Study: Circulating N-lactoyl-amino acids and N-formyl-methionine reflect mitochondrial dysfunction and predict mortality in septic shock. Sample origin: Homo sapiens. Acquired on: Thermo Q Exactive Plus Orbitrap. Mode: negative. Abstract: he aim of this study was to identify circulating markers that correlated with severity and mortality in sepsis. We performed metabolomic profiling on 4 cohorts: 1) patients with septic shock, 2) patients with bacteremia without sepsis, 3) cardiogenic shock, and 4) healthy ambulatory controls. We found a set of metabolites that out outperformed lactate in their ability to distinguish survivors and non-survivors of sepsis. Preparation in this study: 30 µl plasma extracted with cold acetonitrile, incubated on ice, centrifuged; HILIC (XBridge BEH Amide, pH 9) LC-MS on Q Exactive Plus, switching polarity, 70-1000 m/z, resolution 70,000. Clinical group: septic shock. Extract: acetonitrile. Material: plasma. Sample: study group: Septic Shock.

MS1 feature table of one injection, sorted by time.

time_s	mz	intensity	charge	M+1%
297	83.025	9.2e5	-	-
297	134.895	6.1e5	-	-
297	230.067	4.0e5	-	-
297	241.980	2.9e5	-	-
297	136.892	2.0e5	-	-
297	298.061	1.3e5	-	-
297	319.072	1.3e5	-	-
297	275.032	1.2e5	-	-
297	281.068	1.1e5	-	-
297	124.054	1.0e5	-	-
297	417.155	9.9e4	-	-
297	150.017	8.6e4	-	-
297	215.104	7.7e4	-	-
298	293.069	8.5e5	-	-
298	357.112	7.3e5	-	-
298	102.056	4.6e5	-	-
298	301.057	4.2e5	-	-
298	292.073	2.5e5	-	-
298	242.104	1.9e5	-	-
298	298.160	1.6e5	-	-
298	181.966	1.6e5	-	-
298	355.090	1.6e5	-	-
298	567.318	1.4e5	-	-
299	144.067	5.5e5	-	-
299	206.010	3.4e5	-	-
299	337.095	3.0e5	-	-
299	247.094	2.8e5	-	-
299	230.115	2.6e5	-	-
299	338.109	2.1e5	-	-
299	295.084	2.0e5	-	-
299	179.039	1.8e5	-	-
299	99.007	1.8e5	-	-
300	82.954	7.4e5	-	-
300	264.088	7.0e5	-	-
300	245.140	6.1e5	-	-
300	245.043	4.0e5	-	-
300	355.146	3.8e5	-	-
300	84.951	3.0e5	-	-
300	213.113	2.8e5	-	-
300	116.973	2.6e5	-	-
300	213.077	2.1e5	-	-
300	93.010	1.3e5	-	-
300	138.020	1.1e5	-	-
302	314.119	1.0e6	-	-
302	276.091	1.0e6	-	-
302	242.052	1.0e6	-	-
302	280.086	9.5e5	-	-
302	142.051	9.3e5	-	-
302	103.004	7.5e5	-	-
302	343.067	6.4e5	-	-
302	181.060	6.1e5	-	-
302	163.025	5.7e5	-	-
302	292.140	5.5e5	-	-
302	98.025	5.5e5	-	-
302	187.036	4.7e5	-	-
302	362.113	4.5e5	-	-
302	128.072	4.0e5	-	-
302	340.125	3.9e5	-	-
302	248.072	3.7e5	-	-
302	464.141	3.7e5	-	-
302	225.077	3.2e5	-	-
302	145.051	3.0e5	-	-
302	256.032	3.0e5	-	-
302	415.161	2.9e5	-	-
302	125.004	2.0e5	-	-
302	172.098	1.3e5	-	-
302	165.019	1.0e5	-	-
302	220.029	1.0e5	-	-
303	241.108	1.1e6	-	-
303	304.071	1.1e6	-	-
303	79.957	9.5e5	-	-
303	244.067	9.3e5	-	-
303	151.007	8.4e5	-	-
303	231.099	7.1e5	-	-
303	205.054	6.5e5	-	-
303	196.059	6.4e5	-	-
303	203.067	5.8e5	-	-
303	392.168	5.7e5	-	-
303	357.161	5.4e5	-	-
303	390.152	5.3e5	-	-
303	202.072	4.8e5	-	-
303	360.131	4.6e5	-	-
303	308.082	4.4e5	-	-
303	362.146	4.4e5	-	-
303	466.157	4.3e5	-	-
303	355.136	3.4e5	-	-
303	125.007	3.1e5	-	-
303	123.056	2.8e5	-	-
303	286.057	2.6e5	-	-
303	130.051	2.5e5	-	-
303	291.103	2.1e5	-	-
303	189.040	2.1e5	-	-
303	417.177	2.0e5	-	-
303	194.960	1.9e5	-	-
303	363.166	1.9e5	-	-
303	342.083	1.8e5	-	-
303	259.057	1.2e5	-	-
304	185.057	1.1e6	-	-
304	377.146	1.0e6	-	-
304	201.113	9.8e5	-	-
304	100.031	9.0e5	-	-
304	362.123	8.7e5	-	-
304	268.083	8.4e5	-	-
304	287.150	7.6e5	-	-
304	160.025	7.0e5	-	-
304	211.040	6.2e5	-	-
304	90.986	5.6e5	-	-
304	361.150	5.4e5	-	-
304	239.060	4.3e5	-	-
304	357.152	3.8e5	-	-
304	355.173	3.6e5	-	-
304	195.033	3.3e5	-	-
304	147.066	3.2e5	-	-
304	243.062	3.2e5	-	-
304	282.135	2.9e5	-	-
304	184.098	2.1e5	-	-
304	254.053	2.0e5	-	-
304	367.136	1.9e5	-	-
305	115.040	1.1e6	-	-
305	255.072	9.8e5	-	-
305	222.047	9.6e5	-	-
305	99.009	8.8e5	-	-
305	224.078	8.7e5	-	-
305	219.034	8.2e5	-	-
305	512.172	5.2e5	-	-
305	363.151	5.1e5	-	-
305	263.075	4.3e5	-	-
305	227.078	4.2e5	-	-
305	269.060	3.9e5	-	-
305	370.140	3.8e5	-	-
305	271.104	3.7e5	-	-
305	182.028	3.6e5	-	-
305	273.083	3.4e5	-	-
305	379.161	3.2e5	-	-
305	401.697	3.2e5	-	-
305	147.030	2.8e5	-	-
305	224.056	2.7e5	-	-
305	189.077	2.3e5	-	-
305	454.093	2.3e5	-	-
305	401.145	2.2e5	-	-
306	343.133	9.2e5	-	-
306	313.114	9.2e5	-	-
306	301.114	7.8e5	-	-
306	543.281	7.8e5	-	-
306	344.139	7.4e5	-	-
306	178.977	6.7e5	-	-
306	433.164	6.3e5	2	36
306	367.155	5.9e5	-	-
306	129.019	5.8e5	-	-
306	153.092	5.3e5	-	-
306	270.135	5.1e5	-	-
306	179.045	5.1e5	-	-
306	145.062	4.9e5	-	-
306	529.190	4.9e5	-	-
306	305.119	4.7e5	-	-
306	346.143	4.3e5	-	-
306	485.167	4.1e5	-	-
306	86.025	3.9e5	-	-
306	159.030	3.8e5	-	-
306	275.108	3.7e5	-	-
306	436.174	3.7e5	-	-
306	374.145	3.5e5	-	-
306	473.124	3.0e5	-	-
306	292.086	2.6e5	-	-
306	209.067	2.2e5	-	-
306	84.009	2.1e5	-	-
306	250.072	1.9e5	-	-
306	117.929	1.8e5	-	-
306	199.072	1.8e5	-	-
306	366.151	1.5e5	-	-
307	117.019	1.1e6	-	-
307	255.088	7.0e5	-	-
307	335.129	4.4e5	-	-
307	345.140	4.3e5	-	-
307	88.041	4.3e5	-	-
307	181.044	3.4e5	-	-
307	409.114	3.2e5	-	-
307	127.001	2.3e5	-	-
307	324.131	2.3e5	-	-
307	111.009	2.2e5	-	-
309	311.110	6.4e5	-	-
309	219.064	6.0e5	-	-
309	348.143	5.2e5	-	-
309	162.059	3.7e5	-	-
309	133.014	3.4e5	-	-
309	266.140	3.3e5	-	-
309	378.149	3.1e5	-	-
309	225.055	3.0e5	-	-
309	234.081	2.9e5	-	-
309	349.145	2.6e5	-	-
309	94.030	2.3e5	-	-
309	124.002	1.8e5	-	-
310	117.038	1.1e6	-	-
310	343.124	7.4e5	-	-
310	183.070	6.7e5	-	-
310	244.094	6.0e5	-	-
310	104.035	6.0e5	-	-
310	122.045	5.6e5	-	-
310	427.158	5.1e5	-	-
310	112.017	4.4e5	-	-
310	316.117	3.5e5	-	-
310	81.035	3.5e5	-	-
310	120.057	2.8e5	-	-
310	109.041	2.7e5	-	-
310	321.080	2.7e5	-	-
310	317.130	2.7e5	-	-
310	171.066	2.0e5	-	-
310	88.004	1.8e5	-	-
310	387.166	1.8e5	-	-
310	104.062	1.8e5	-	-
311	97.030	1.0e6	-	-
311	166.062	9.8e5	-	-
311	379.146	9.0e5	-	-
311	439.161	9.0e5	-	-
311	171.041	8.3e5	-	-
311	269.088	8.2e5	-	-
311	388.071	7.7e5	-	-
311	153.017	7.2e5	-	-
311	73.021	7.2e5	-	-
311	371.160	7.0e5	-	-
311	89.022	6.3e5	-	-
311	148.052	6.3e5	-	-
311	99.045	5.8e5	-	-
311	89.053	5.8e5	-	-
311	107.035	5.0e5	-	-
311	88.997	4.9e5	-	-
311	272.098	4.6e5	-	-
311	76.040	4.0e5	-	-
311	102.046	3.8e5	-	-
311	101.021	3.6e5	-	-
311	231.082	3.5e5	-	-
311	207.051	3.4e5	-	-
311	283.104	3.3e5	-	-
311	77.016	3.1e5	-	-
311	382.183	3.1e5	-	-
311	364.137	2.8e5	-	-
311	71.034	2.7e5	-	-
311	101.058	2.7e5	-	-
311	190.072	2.6e5	-	-
311	449.088	2.3e5	-	-
311	110.045	2.3e5	-	-
311	156.027	2.1e5	-	-
311	94.039	2.1e5	-	-
311	141.019	1.8e5	-	-
311	229.108	1.8e5	-	-
311	93.010	1.5e5	-	-
312	135.083	9.3e5	-	-
312	227.087	8.3e5	-	-
312	91.004	6.3e5	-	-
312	434.021	5.4e5	-	-
312	453.177	5.4e5	-	-
312	259.077	4.9e5	-	-
312	214.930	4.2e5	-	-
312	135.039	4.1e5	-	-
312	261.059	3.9e5	-	-
312	282.119	3.9e5	-	-
312	223.057	3.6e5	-	-
312	162.041	3.4e5	-	-
312	141.067	2.8e5	-	-
312	277.087	2.8e5	-	-
312	233.024	2.2e5	-	-
312	144.067	1.9e5	-	-
312	183.061	1.3e5	-	-
313	211.061	1.1e6	-	-
313	193.072	9.8e5	-	-
313	215.068	9.5e5	-	-
313	234.064	9.4e5	-	-
313	252.074	5.7e5	-	-
313	306.138	5.6e5	-	-
313	117.032	5.1e5	-	-
313	204.088	4.8e5	-	-
313	553.189	4.6e5	-	-
313	231.124	4.4e5	-	-
313	547.169	4.1e5	-	-
313	233.078	4.1e5	-	-
313	253.093	3.5e5	-	-
313	127.051	2.3e5	-	-
313	112.986	2.3e5	-	-
313	213.077	2.0e5	-	-
313	307.067	1.8e5	-	-
313	141.092	1.8e5	-	-
314	241.072	6.1e5	-	-
314	217.108	6.0e5	-	-
314	176.056	4.8e5	-	-
314	238.047	3.1e5	-	-
314	289.070	2.7e5	-	-
314	159.041	2.1e5	-	-
314	171.103	1.6e5	-	-
315	116.929	1.1e6	-	-
315	284.145	9.3e5	-	-
315	168.981	7.4e5	-	-
315	200.068	5.7e5	-	-
315	158.082	5.6e5	-	-
315	275.054	5.3e5	-	-
315	230.103	4.2e5	-	-
315	365.073	3.9e5	-	-
315	499.131	3.3e5	-	-
315	469.135	3.1e5	-	-
315	84.951	1.8e5	-	-
315	277.051	1.5e5	-	-
317	230.013	1.1e6	-	-
317	145.014	9.6e5	-	-
317	245.043	8.2e5	-	-
317	249.024	7.9e5	-	-
317	271.083	7.2e5	-	-
317	207.956	6.8e5	-	-
317	96.960	4.3e5	-	-
317	225.088	4.3e5	-	-
317	124.015	4.3e5	-	-
317	256.094	4.0e5	-	-
317	487.096	3.9e5	-	-
317	187.098	3.6e5	-	-
317	189.003	3.3e5	-	-
317	96.021	3.3e5	-	-
317	271.006	3.3e5	-	-
317	246.098	3.2e5	-	-
317	435.140	3.1e5	-	-
317	112.999	2.9e5	-	-
317	427.125	2.1e5	-	-
317	435.224	2.1e5	-	-
317	191.020	1.9e5	-	-
317	331.027	1.3e5	-	-
317	199.011	1.2e5	-	-
317	98.949	9.3e4	-	-
318	181.000	7.2e5	-	-
318	266.946	3.8e5	-	-
318	139.015	3.0e5	-	-
318	278.981	3.0e5	-	-
318	224.980	2.3e5	-	-
318	200.987	2.1e5	-	-
318	244.083	1.7e5	-	-
318	239.092	1.6e5	-	-
318	379.013	1.6e5	-	-
318	87.020	1.3e5	-	-
318	509.163	9.2e4	-	-
318	189.041	8.9e4	-	-
319	101.061	9.4e5	-	-
319	309.064	8.5e5	-	-
319	252.019	6.7e5	-	-
319	278.057	6.2e5	-	-
319	242.067	6.0e5	-	-
319	196.029	5.3e5	-	-
319	328.103	4.5e5	-	-
319	355.105	4.1e5	-	-
319	183.066	3.7e5	-	-
319	190.018	3.7e5	-	-
319	352.094	3.6e5	-	-
319	359.110	2.9e5	-	-
319	397.116	2.6e5	-	-
319	239.004	2.4e5	-	-
319	503.143	2.3e5	-	-
319	185.046	2.3e5	-	-
319	308.067	2.2e5	-	-
319	293.115	2.0e5	-	-
319	126.905	1.7e5	-	-
319	419.067	1.7e5	-	-
319	100.004	1.1e5	-	-
319	195.051	7.6e4	-	-
320	227.056	7.4e5	-	-
320	415.184	5.4e5	1	17
320	324.099	4.2e5	-	-
320	212.057	3.7e5	-	-
320	529.250	3.4e5	-	-
320	193.035	3.0e5	-	-
320	371.098	1.4e5	-	-
320	351.111	1.3e5	-	-
321	215.093	7.6e5	-	-
321	529.167	5.9e5	-	-
321	229.072	5.9e5	-	-
321	230.067	5.5e5	-	-
321	271.094	5.4e5	-	-
321	160.062	5.2e5	-	-
321	359.099	4.2e5	-	-
321	343.115	4.1e5	-	-
321	336.099	3.5e5	-	-
321	307.084	2.9e5	-	-
321	219.051	2.9e5	-	-
321	157.062	2.1e5	-	-
321	264.055	2.1e5	-	-
321	137.024	1.6e5	-	-
321	116.973	1.2e5	-	-
321	156.049	5.4e4	-	-
323	331.125	9.1e5	-	-
323	155.002	5.8e5	-	-
323	99.007	1.8e5	-	-
323	269.070	1.7e5	-	-
323	283.264	8.0e4	-	-
323	148.052	5.7e4	-	-
324	247.023	4.4e5	-	-
324	141.067	1.8e5	-	-
324	102.064	5.9e4	-	-
324	256.237	5.3e4	-	-
324	148.041	4.6e4	-	-
325	83.025	1.1e6	-	-
325	371.120	5.5e5	-	-
325	272.098	2.2e5	-	-
325	118.051	1.0e5	-	-
325	289.050	7.5e4	-	-
325	378.104	6.0e4	-	-
325	376.906	5.5e4	-	-
